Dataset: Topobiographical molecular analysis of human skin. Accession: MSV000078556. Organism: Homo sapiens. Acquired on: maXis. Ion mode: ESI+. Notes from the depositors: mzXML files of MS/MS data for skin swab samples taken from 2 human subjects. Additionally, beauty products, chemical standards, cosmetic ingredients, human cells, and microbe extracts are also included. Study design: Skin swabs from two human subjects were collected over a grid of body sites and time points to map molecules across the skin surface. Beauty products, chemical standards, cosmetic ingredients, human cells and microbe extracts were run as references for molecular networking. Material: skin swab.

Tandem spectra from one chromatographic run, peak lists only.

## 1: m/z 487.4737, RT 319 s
msms = [(109.1022,7),(119.0860,10),(183.1806,11),(208.1785,7),(227.1950,8),(244.2261,100),(245.2294,10),(266.2090,11),(268.2117,7),(398.1836,7)]

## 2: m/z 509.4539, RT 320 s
msms = [(105.0668,7),(121.0992,7),(139.1125,7),(157.0959,7),(202.1585,7),(224.0760,6),(266.2083,100),(267.2112,19),(405.8172,6),(506.4228,10)]

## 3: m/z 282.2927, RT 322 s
msms = [(121.1022,23),(135.1156,17),(139.1113,31),(145.0990,18),(149.1320,27),(191.1813,17),(215.1230,18),(228.1179,18),(252.2710,100),(264.2655,43)]

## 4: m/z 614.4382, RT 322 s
msms = [(143.1179,13),(252.2661,8),(282.2792,100),(283.2836,18),(300.2893,51),(301.2936,29),(357.2482,11),(362.1545,8),(403.2860,25),(404.2927,13)]

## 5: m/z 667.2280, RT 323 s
msms = [(141.0940,5),(253.0066,4),(273.0918,4),(337.1038,5),(353.0786,100),(354.0818,21),(355.0863,15),(356.0854,8),(665.4120,6)]

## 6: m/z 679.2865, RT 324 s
msms = [(105.0331,9),(133.0841,9),(217.0137,8),(337.1043,61),(362.3269,27),(365.1360,100),(365.2406,8),(366.1388,18),(501.2283,8),(512.9040,8)]

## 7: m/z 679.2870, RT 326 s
msms = [(106.0349,10),(135.1178,9),(156.0560,10),(249.0597,10),(337.1061,67),(338.1082,13),(365.1353,100),(366.1408,32),(407.8303,10),(477.1636,10)]

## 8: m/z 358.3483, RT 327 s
msms = [(105.0321,23),(123.0807,8),(141.1616,8),(149.0602,14),(149.8064,9),(159.1183,9),(163.0757,100),(191.1080,12),(231.8564,9),(345.0847,9)]

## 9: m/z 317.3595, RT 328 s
msms = [(105.0341,20),(141.1636,5),(149.0591,100),(150.0620,20),(226.2192,5),(234.1842,5),(245.2340,5),(263.2364,7),(281.2418,5),(298.3113,6)]

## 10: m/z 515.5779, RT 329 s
msms = [(133.0895,9),(159.1059,6),(227.1250,7),(258.2788,100),(259.2815,45),(260.2803,6),(263.2340,7),(281.2108,6),(444.0453,6),(506.8124,8)]

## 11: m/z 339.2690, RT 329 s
msms = [(97.9675,7),(141.9597,5),(145.0966,5),(147.1032,5),(152.1002,5),(194.0441,5),(212.0821,7),(230.1010,5),(256.8987,5),(337.1042,100)]

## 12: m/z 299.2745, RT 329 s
msms = [(129.0698,11),(159.9697,14),(181.0612,11),(239.2325,12),(254.2859,15),(257.2475,54),(258.2500,28),(266.2867,12),(282.2787,15),(284.2943,100)]

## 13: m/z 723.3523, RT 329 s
msms = [(207.0557,8),(335.1234,11),(337.1043,100),(338.1087,17),(378.2466,7),(409.2009,14),(410.2000,14),(645.3245,14),(721.3246,8),(721.4706,8)]

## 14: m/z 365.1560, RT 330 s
msms = [(107.0549,88),(117.0662,84),(133.0849,76),(181.0129,100),(209.0659,92),(227.1190,96),(235.2046,92),(268.1630,84),(342.1440,92),(347.2303,80)]

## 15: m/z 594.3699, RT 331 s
msms = [(335.1215,10),(337.1037,100),(337.2386,7),(338.1087,33),(339.1101,8)]

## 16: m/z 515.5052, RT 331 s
msms = [(240.2322,5),(240.2686,5),(258.2426,100),(258.2778,25),(259.2440,24),(259.2850,10),(260.2477,5),(513.3525,5)]

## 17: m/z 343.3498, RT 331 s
msms = [(105.0346,20),(121.0861,9),(128.0845,9),(151.1478,9),(163.0739,70),(255.2324,26),(282.2798,100),(283.2824,25),(325.3253,12),(326.3027,21)]

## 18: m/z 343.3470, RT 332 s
msms = [(105.0343,60),(141.0940,16),(147.1152,14),(163.0747,100),(181.1761,14),(256.2366,18),(282.2801,78),(291.1964,18),(305.2376,14),(341.1249,14)]

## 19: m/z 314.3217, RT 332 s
msms = [(105.0331,10),(107.0816,8),(137.1358,9),(149.0202,10),(149.0600,62),(151.0672,7),(175.1313,8),(267.1352,7),(296.2954,100),(297.2982,8)]

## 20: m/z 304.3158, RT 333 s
msms = [(91.0552,32),(107.0693,29),(136.9185,29),(178.0479,26),(212.2364,100),(213.2418,19),(284.2997,28),(285.2762,25)]

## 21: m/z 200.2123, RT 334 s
msms = [(100.0776,76),(114.9697,100),(128.9531,76),(130.0723,72),(137.1312,86),(153.9496,66),(158.9629,72),(160.0879,86),(160.9594,69)]

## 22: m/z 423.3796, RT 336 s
msms = [(127.1144,7),(177.1120,7),(183.0947,7),(202.0767,7),(320.2952,100),(321.2973,27),(405.2130,7),(409.3168,8),(420.3242,10),(421.3173,23)]

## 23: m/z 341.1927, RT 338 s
msms = [(105.0333,21),(117.0685,15),(133.0637,42),(135.0794,41),(163.0746,45),(173.0945,23),(191.1074,100),(192.1110,11),(325.1429,37),(326.1501,11)]

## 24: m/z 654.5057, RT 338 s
msms = [(93.0686,11),(267.2864,17),(278.2835,15),(296.2950,100),(297.3015,19),(311.1255,30),(314.3042,95),(315.3082,33),(424.1306,11),(565.9346,12)]

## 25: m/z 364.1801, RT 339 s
msms = [(106.0391,87),(109.1011,91),(127.1099,83),(158.9905,96),(162.1067,87),(171.1160,83),(333.8362,91),(341.1335,100),(349.2599,83)]

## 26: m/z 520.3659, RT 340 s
msms = [(98.9878,25),(104.1059,57),(117.0878,31),(124.9998,37),(141.0256,23),(184.0734,100),(185.0757,34),(210.1195,33),(342.1073,25),(434.3333,25)]

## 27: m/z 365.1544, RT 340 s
msms = [(113.0972,37),(120.0972,35),(243.0958,53),(249.1477,37),(300.7527,32),(309.1370,32),(349.2451,33),(363.1553,100)]

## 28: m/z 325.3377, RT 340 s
msms = [(125.1035,31),(141.1035,32),(155.1757,22),(173.1584,22),(179.1774,22),(195.1118,21),(221.1957,21),(285.2802,100),(286.2802,51),(303.2918,33)]

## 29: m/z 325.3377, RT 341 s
msms = [(98.9887,25),(195.1729,18),(225.1948,20),(267.2426,20),(268.2724,35),(281.2969,33),(285.2792,100),(286.2785,41),(303.2849,55),(304.2938,26)]

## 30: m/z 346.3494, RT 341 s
msms = [(132.0411,19),(150.0622,20),(163.0767,29),(215.0882,20),(298.3138,21),(308.2917,31),(310.3116,48),(311.3170,20),(328.3218,100),(344.3530,28)]

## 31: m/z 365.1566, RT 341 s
msms = [(165.0947,65),(195.8958,61),(236.1295,65),(268.2055,61),(283.8307,68),(285.2748,97),(312.0558,65),(349.2334,58),(363.1461,100)]

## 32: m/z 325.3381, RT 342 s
msms = [(107.0529,17),(125.1095,18),(141.1022,24),(181.1682,17),(211.1871,17),(267.2690,30),(281.2948,40),(285.2790,100),(286.2802,26),(303.2880,57)]

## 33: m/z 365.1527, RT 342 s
msms = [(122.1056,49),(149.0214,51),(232.1715,44),(349.2116,44),(363.1514,100)]

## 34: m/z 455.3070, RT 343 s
msms = [(99.0401,18),(134.0913,16),(199.1676,22),(243.1277,16),(266.1098,100),(295.2203,17),(313.2813,26),(383.8038,18),(412.1324,17),(415.1016,17)]

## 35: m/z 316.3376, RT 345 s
msms = [(105.0317,36),(149.0603,56),(213.8856,11),(225.1638,9),(268.2984,14),(280.2946,20),(281.2953,12),(298.3101,100),(299.3159,63),(300.3140,8)]

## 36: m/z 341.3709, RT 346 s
msms = [(102.0899,21),(105.0336,30),(118.0924,23),(137.1010,25),(163.0750,100),(256.2332,18),(295.2238,18),(296.2951,50),(319.1478,19),(338.3339,23)]

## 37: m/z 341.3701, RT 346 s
msms = [(105.0332,34),(163.0754,100),(164.0781,19),(199.1762,13),(241.2004,13),(257.1314,14),(257.2441,15),(296.2983,68),(297.3022,18),(339.3393,23)]

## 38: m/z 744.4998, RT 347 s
msms = [(133.0856,25),(177.1139,13),(227.1996,100),(325.1427,15),(421.3340,27),(608.2917,12),(741.4802,44),(741.9764,13),(742.4851,31),(742.9890,15)]

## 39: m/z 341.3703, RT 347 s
msms = [(95.0876,15),(105.0335,40),(107.0364,13),(163.0751,100),(164.0785,22),(217.1399,15),(223.1100,13),(296.2894,87),(297.2919,25),(339.3444,20)]

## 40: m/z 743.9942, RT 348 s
msms = [(227.2009,100),(228.2047,53),(375.2059,21),(569.3310,20),(658.3912,19),(732.9840,32),(735.4401,28),(741.4813,96),(741.9845,82),(742.4840,61)]

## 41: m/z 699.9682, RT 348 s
msms = [(133.0856,17),(137.0568,13),(227.1992,100),(228.2025,30),(688.9446,17),(696.9832,18),(697.4553,42),(697.8349,13),(697.9594,51),(698.4595,26)]

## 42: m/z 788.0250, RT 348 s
msms = [(133.0845,16),(188.1054,11),(227.2006,100),(245.1533,11),(332.1808,15),(501.1175,11),(785.3921,19),(785.4991,32),(786.0077,51),(786.4933,27)]

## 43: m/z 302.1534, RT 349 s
msms = [(105.0337,24),(106.0359,13),(116.9652,7),(163.0745,100),(164.0744,19),(182.1677,8),(239.0100,8),(258.0600,11),(258.2580,9),(287.1160,8)]

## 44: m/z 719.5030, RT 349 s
msms = [(227.2009,100),(228.2065,26),(573.2895,18),(581.6263,16),(710.9503,19),(711.4429,15),(714.4264,19),(716.5115,16),(717.0205,38),(717.4813,17)]

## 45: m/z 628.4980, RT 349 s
msms = [(227.1993,100),(267.1686,36),(340.3645,39),(344.3173,42),(349.0767,45),(358.3320,38),(365.1337,56),(402.3591,38),(619.9550,65),(620.4440,43)]

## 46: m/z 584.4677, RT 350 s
msms = [(227.1221,23),(227.1999,38),(305.1649,29),(372.3431,25),(416.3691,28),(466.2296,28),(575.9243,100),(576.4214,50),(576.9265,26),(578.8648,26)]

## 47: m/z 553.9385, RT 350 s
msms = [(155.1088,64),(227.2011,100),(289.7469,64),(320.9760,76),(330.3038,83),(402.3509,69),(509.8901,90),(521.3752,86),(548.8775,64),(551.3865,74)]

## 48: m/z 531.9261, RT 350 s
msms = [(133.0855,46),(227.2012,76),(296.3274,66),(340.3588,100),(368.7902,51),(369.2948,59),(402.3488,54),(403.3649,48),(498.8573,51),(525.6484,46)]

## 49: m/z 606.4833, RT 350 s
msms = [(124.0820,23),(227.1994,100),(481.2625,32),(503.6084,24),(597.9335,52),(598.4413,32),(598.9374,27),(601.3876,27),(604.7060,40),(604.8735,26)]

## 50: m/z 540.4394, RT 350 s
msms = [(227.2034,21),(249.1853,13),(388.3398,12),(402.3585,15),(416.3763,14),(498.4926,16),(519.0099,16),(531.8938,100),(532.3966,67),(532.9023,14)]

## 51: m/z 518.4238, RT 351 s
msms = [(227.2004,12),(296.3287,9),(374.3258,8),(380.2678,10),(402.3617,11),(509.8835,100),(510.3867,45),(510.8896,17),(511.3132,13),(511.3950,17)]

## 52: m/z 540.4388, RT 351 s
msms = [(133.0858,17),(285.2762,14),(340.3507,14),(346.7824,19),(402.3563,13),(416.3860,21),(499.4988,14),(531.8989,100),(532.3956,64),(532.8971,26)]

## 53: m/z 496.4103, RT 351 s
msms = [(104.1070,22),(184.0739,66),(227.2001,12),(258.1102,12),(340.3533,9),(346.2921,8),(380.2621,7),(487.8717,100),(488.3723,40),(488.8756,21)]

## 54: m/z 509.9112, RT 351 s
msms = [(219.1013,61),(296.3303,67),(341.3589,100),(376.3351,76),(416.3708,70),(465.8576,83),(472.4347,61),(477.3536,80),(506.6917,61),(507.2954,72)]

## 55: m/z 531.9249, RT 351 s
msms = [(227.1976,100),(322.3203,54),(340.3588,70),(498.8652,80),(511.5230,59),(520.3108,54),(526.6609,85),(527.7702,59),(529.2648,57),(529.3362,63)]

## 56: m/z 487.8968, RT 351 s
msms = [(162.1118,57),(227.2055,100),(296.3338,74),(340.3466,74),(402.3597,76),(416.3703,98),(454.8321,80),(472.4273,74),(481.6607,57),(485.3351,76)]

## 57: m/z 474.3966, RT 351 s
msms = [(171.0276,11),(220.1502,11),(243.1465,11),(259.2430,12),(292.0691,19),(340.3505,13),(465.8578,100),(466.3659,34),(466.8643,41),(468.3129,14)]

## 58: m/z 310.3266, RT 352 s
msms = [(135.1179,53),(149.0243,47),(149.1333,56),(275.2780,62),(280.3021,100),(286.0693,62),(287.1396,62),(292.2561,59),(292.3011,47),(308.2290,56)]

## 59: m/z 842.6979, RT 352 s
msms = [(195.0813,33),(227.1994,63),(296.3312,100),(328.3293,36),(336.2437,58),(360.7071,37),(380.2673,47),(424.2978,34),(532.4716,34),(576.4883,49)]

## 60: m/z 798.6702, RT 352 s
msms = [(98.0986,27),(169.0780,28),(227.2007,100),(292.2131,35),(296.3327,94),(336.2332,33),(380.2581,34),(429.2273,29),(518.3145,28),(532.4578,34)]
